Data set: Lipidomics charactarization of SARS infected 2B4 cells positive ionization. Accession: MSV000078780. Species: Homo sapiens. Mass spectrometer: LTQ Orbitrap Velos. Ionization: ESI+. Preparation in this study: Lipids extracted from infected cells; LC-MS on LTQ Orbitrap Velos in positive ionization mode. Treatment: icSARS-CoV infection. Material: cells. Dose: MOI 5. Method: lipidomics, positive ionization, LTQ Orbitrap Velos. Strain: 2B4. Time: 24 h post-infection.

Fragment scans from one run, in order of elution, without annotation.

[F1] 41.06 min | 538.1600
strong (>30%): 521.1022 505.1255
medium (5-30%): 520.0884 283.0270 281.0195 504.1536 282.0294

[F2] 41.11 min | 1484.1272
strong (>30%): 792.6222 692.5590 718.5708 766.5853
medium (5-30%): 767.6168 717.5967 768.5687 806.7212 716.6156 1425.1683 706.6976 732.6730 780.5822 975.7357 793.5829 949.6890
weak (<5%): 875.7542 794.6772 691.6371

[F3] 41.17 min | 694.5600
strong (>30%): 184.0167 184.9968
medium (5-30%): 638.4380 186.0239

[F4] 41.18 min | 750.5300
strong (>30%): 365.2179 364.2239 366.2049 386.2296 732.5176
medium (5-30%): 387.2356 385.2385 609.5205

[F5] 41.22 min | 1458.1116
strong (>30%): 692.6188 766.6285
medium (5-30%): 780.6569 949.7693 706.6212
weak (<5%): 1399.1085 875.6973 767.6580

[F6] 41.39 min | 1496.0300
strong (>30%): 792.7109 730.6886 704.5201 975.8265 793.6700 766.6904 790.5913 806.7416 780.7537 804.6504
medium (5-30%): 976.7595 716.6747 703.7429 732.7419 887.6578 706.6111 794.7894 1437.0515 692.6606 764.6187 718.6411 749.7189 742.6986 949.7997 807.8557 767.4163 778.5595 744.6923

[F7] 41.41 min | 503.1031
strong (>30%): 149.0437 299.0595 281.0490 344.9734 415.0333
medium (5-30%): 167.0542 359.0258 221.0825 341.0150 239.0929 326.9629 91.0568

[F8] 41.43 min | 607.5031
strong (>30%): 551.3560 279.2314
medium (5-30%): 495.2747 589.5279

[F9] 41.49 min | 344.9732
strong (>30%): 313.2293 327.1143 233.0261 288.3083
medium (5-30%): 289.2467 298.2756 328.2243 328.9683 299.3235 317.1574
weak (<5%): 309.2847 177.1201

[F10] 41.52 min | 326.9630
strong (>30%): 250.9870 308.9703 271.1607
medium (5-30%): 270.0830 174.9632 281.2156 285.2619 132.9373 299.2638 243.2209 283.2149 291.2212 267.1955 221.1554 203.2010 253.2473 177.2166
weak (<5%): 251.7377 217.2752 227.2735

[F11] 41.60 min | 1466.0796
strong (>30%): 719.6246 720.5969 746.6812 747.6801 734.6510 718.5958 748.7164 693.6305 733.6510 732.6783 1407.1448
medium (5-30%): 774.6921 760.7957 692.6409 773.7123 694.6254 761.7458 707.6891 762.6381 772.7198 931.7626 759.7235 902.8312 929.6464 745.8473 930.8422 758.5825 957.7852

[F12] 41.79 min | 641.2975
strong (>30%): 624.2873 585.4230 267.2126
medium (5-30%): 339.9705 623.6691 570.5507 529.3224
weak (<5%): 584.3768 303.1744

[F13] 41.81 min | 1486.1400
strong (>30%): 768.6118 718.6016 719.6027 720.5963
medium (5-30%): 767.5952 766.5785 692.5712 794.6416 782.6079 793.6173 693.5931 744.6586 732.6699 1427.1301 769.6602 951.6965 742.5784 717.7457 792.6000 694.5631 901.6339
weak (<5%): 743.6504 781.6724 770.6454 733.6063

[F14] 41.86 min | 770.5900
strong (>30%): 727.4776 184.0193
medium (5-30%): 184.9899 629.5323 647.5198 185.9970 386.2300
weak (<5%): 505.2664

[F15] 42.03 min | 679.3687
strong (>30%): 323.2991 662.2924 321.9842
medium (5-30%): 623.4313 305.2830

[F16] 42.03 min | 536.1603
strong (>30%): 299.0594 281.0490 479.2672 149.0436 344.9734
medium (5-30%): 423.2044 480.2700 167.0541 359.0258 221.0825 415.0331 225.0411 223.0617 341.0150 403.2360 424.2082 239.0932
weak (<5%): 326.9617

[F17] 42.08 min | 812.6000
strong (>30%): 183.9998
medium (5-30%): 627.5270 184.9976 186.0080
weak (<5%): 753.5028

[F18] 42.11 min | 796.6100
strong (>30%): 183.9980
medium (5-30%): 185.0000 753.4855 655.5700 185.9879

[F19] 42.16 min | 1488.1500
strong (>30%): 769.6088 719.6014 768.6124 770.5909 720.6110 718.5905
medium (5-30%): 742.7024 746.5985 1429.1213 733.6101 784.6752 744.6129 783.6102 782.6969 772.7020 734.7188 732.6699 952.6914 745.6223 902.7670 693.6249 716.6887 795.5973 903.6792 743.6095
weak (<5%): 796.6022

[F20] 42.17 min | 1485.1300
strong (>30%): 768.5996 769.6337 718.5875 719.6019 742.6082 743.6066 716.5856 767.6487 766.5855 717.5775
medium (5-30%): 1426.0922 692.6069 792.6398 782.7007 731.6270 756.6791 950.6874 693.5858 793.6665 730.5944 732.6574 780.6179 949.6432 900.5892 795.6998 783.7408 733.6711 757.6880

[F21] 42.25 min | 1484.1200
strong (>30%): 768.6117 718.5935 742.6039 766.5814 716.5614
medium (5-30%): 794.6511 792.5924 782.7204 692.5494 780.6592 1425.1649 730.5780 732.7079 756.6082 925.6808 767.5582 949.7100 690.6023
weak (<5%): 899.7380

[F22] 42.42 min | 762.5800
strong (>30%): 184.0289
medium (5-30%): 185.0175 185.9959 577.5211 404.2777
weak (<5%): 378.2889

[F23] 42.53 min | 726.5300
strong (>30%): 365.2454 364.2510 366.2430 708.5535 362.2551
medium (5-30%): 363.2700 361.2650

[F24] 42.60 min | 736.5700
strong (>30%): 184.0099 185.0051
medium (5-30%): 186.0027 378.2731

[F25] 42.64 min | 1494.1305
strong (>30%): 760.5905 734.5875
medium (5-30%): 774.5980 748.6027 943.6311 1435.1036
weak (<5%): 761.5648 917.6586

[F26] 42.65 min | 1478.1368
strong (>30%): 718.6196 760.5837 744.6179
medium (5-30%): 734.6019 774.6302 732.6333 943.7107 1419.1210

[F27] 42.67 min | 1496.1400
strong (>30%): 761.6232 735.6298 762.6374 734.6327 736.5994 760.6339
medium (5-30%): 775.6571 749.7433 1437.1074 750.6321 776.7239 918.6794 748.6063 774.6946 944.7804 945.6776

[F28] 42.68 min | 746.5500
strong (>30%): 184.0392 703.4997
medium (5-30%): 185.0027 605.5112
weak (<5%): 186.0377 623.5503 386.2511

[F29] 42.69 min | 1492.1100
strong (>30%): 760.6105 732.5980 758.6726
medium (5-30%): 734.5865 774.7326 746.6271 761.4972 943.7504 1433.2123 944.7020 731.6991 772.6727 748.6821
weak (<5%): 915.6578

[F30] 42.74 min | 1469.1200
strong (>30%): 735.6180 734.6293
medium (5-30%): 749.6128 748.6287 1410.1138 918.6685
weak (<5%): 917.6965
